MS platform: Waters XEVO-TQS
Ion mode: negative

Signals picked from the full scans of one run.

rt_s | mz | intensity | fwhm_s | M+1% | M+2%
171 | 262.713 | 1.4e7 | 14 | - | -
171 | 262.841 | 1.3e7 | 12 | - | -
171 | 263.097 | 1.3e7 | 12 | - | -
171 | 263.161 | 1.3e7 | 14 | - | -
171 | 219.362 | 1.3e7 | 16 | - | -
171 | 262.969 | 1.3e7 | 16 | - | -
171 | 196.438 | 1.2e7 | 16 | - | -
171 | 263.225 | 1.2e7 | 14 | - | -
171 | 262.585 | 1.2e7 | 18 | - | -
171 | 262.649 | 1.1e7 | 14 | - | -
171 | 262.521 | 9.0e6 | 16 | - | -
171 | 263.289 | 8.7e6 | 14 | - | -
171 | 262.457 | 8.5e6 | 14 | - | -
171 | 219.426 | 7.2e6 | 14 | - | -
171 | 263.417 | 4.0e6 | 12 | - | -
171 | 262.393 | 3.2e6 | 16 | - | -
171 | 219.554 | 2.3e6 | 12 | - | -
171 | 197.847 | 2.3e6 | 10 | - | -
171 | 219.747 | 2.3e6 | 14 | - | -
171 | 219.811 | 2.1e6 | 16 | - | -
171 | 178.892 | 2.1e6 | 45 | - | -
171 | 219.875 | 2.0e6 | 27 | - | -
171 | 263.481 | 1.6e6 | 20 | - | -
171 | 198.167 | 1.6e6 | 16 | - | -
171 | 198.295 | 1.5e6 | 16 | - | -
171 | 339.357 | 1.5e6 | 27 | - | -
171 | 198.231 | 1.4e6 | 12 | - | -
171 | 162.883 | 1.3e6 | 45 | - | -
171 | 95.257 | 1.2e6 | 53 | - | -
173 | 263.353 | 5.1e6 | 14 | - | -
173 | 220.003 | 2.9e6 | 14 | - | -
173 | 198.103 | 2.4e6 | 27 | - | -
173 | 197.527 | 2.3e6 | 20 | - | -
173 | 220.131 | 2.2e6 | 12 | - | -
173 | 220.195 | 2.1e6 | 12 | - | -
173 | 219.939 | 2.0e6 | 16 | - | -
173 | 220.067 | 2.0e6 | 22 | - | -
173 | 197.911 | 1.9e6 | 10 | - | -
173 | 197.975 | 1.8e6 | 16 | - | -
173 | 197.655 | 1.8e6 | 29 | - | -
173 | 197.719 | 1.4e6 | 20 | - | -
173 | 162.691 | 1.2e6 | 24 | - | -
173 | 296.073 | 1.2e6 | 35 | - | -
173 | 302.732 | 9.7e5 | 18 | - | -
173 | 207.772 | 8.7e5 | 14 | - | -
175 | 311.440 | 2.0e6 | 33 | - | -
175 | 194.517 | 1.6e6 | 94 | - | -
175 | 296.841 | 1.3e6 | 51 | - | -
175 | 195.093 | 1.2e6 | 37 | - | -
175 | 217.057 | 1.1e6 | 22 | - | -
177 | 324.630 | 2.4e6 | 69 | - | -
177 | 339.293 | 1.4e6 | 41 | - | -
177 | 179.148 | 1.0e6 | 12 | - | -
179 | 96.922 | 1.6e6 | 16 | - | -
179 | 297.162 | 1.1e6 | 22 | - | -
179 | 339.229 | 1.1e6 | 10 | - | -
179 | 338.845 | 1.0e6 | 20 | - | -
179 | 178.956 | 8.5e5 | 12 | - | -
181 | 338.909 | 1.1e6 | 14 | - | -
181 | 125.484 | 1.1e6 | 20 | - | -
181 | 116.775 | 1.0e6 | 8 | - | -
184 | 94.873 | 1.9e6 | 71 | - | -
184 | 219.683 | 1.7e6 | 20 | - | -
184 | 94.553 | 1.6e6 | 75 | - | -
184 | 339.485 | 1.4e6 | 22 | - | -
184 | 304.781 | 1.1e6 | 14 | - | -
184 | 147.386 | 9.7e5 | 18 | - | -
186 | 325.079 | 2.3e6 | 22 | - | -
186 | 215.648 | 1.3e6 | 43 | - | -
186 | 302.924 | 1.2e6 | 16 | - | -
186 | 304.845 | 1.2e6 | 20 | - | -
188 | 94.489 | 1.9e6 | 20 | - | -
188 | 338.973 | 1.7e6 | 20 | - | -
188 | 215.969 | 1.6e6 | 33 | - | -
188 | 305.037 | 1.4e6 | 37 | - | -
188 | 60.866 | 1.1e6 | 22 | - | -
188 | 117.095 | 1.1e6 | 29 | - | -
188 | 215.456 | 9.9e5 | 35 | - | -
192 | 215.840 | 1.6e6 | 84 | - | -
192 | 62.339 | 1.0e6 | 14 | - | -
192 | 182.670 | 9.3e5 | 14 | - | -
194 | 310.800 | 1.9e6 | 92 | - | -
194 | 255.989 | 1.3e6 | 51 | - | -
194 | 194.645 | 1.3e6 | 27 | - | -
194 | 283.779 | 1.3e6 | 22 | - | -
194 | 135.090 | 1.1e6 | 14 | - | -
194 | 296.906 | 8.6e5 | 20 | - | -
196 | 147.065 | 5.9e6 | 86 | - | -
196 | 310.736 | 1.7e6 | 41 | - | -
196 | 178.892 | 1.5e6 | 20 | - | -
196 | 207.580 | 1.3e6 | 33 | - | -
196 | 116.903 | 1.2e6 | 18 | - | -
196 | 295.625 | 1.1e6 | 12 | - | -
196 | 195.221 | 1.1e6 | 18 | - | -
198 | 207.964 | 1.6e6 | 20 | - | -
198 | 126.573 | 1.5e6 | 16 | - | -
198 | 126.765 | 1.2e6 | 43 | - | -
200 | 194.965 | 2.0e6 | 33 | - | -
200 | 283.715 | 1.5e6 | 31 | - | -
200 | 255.797 | 1.4e6 | 18 | - | -
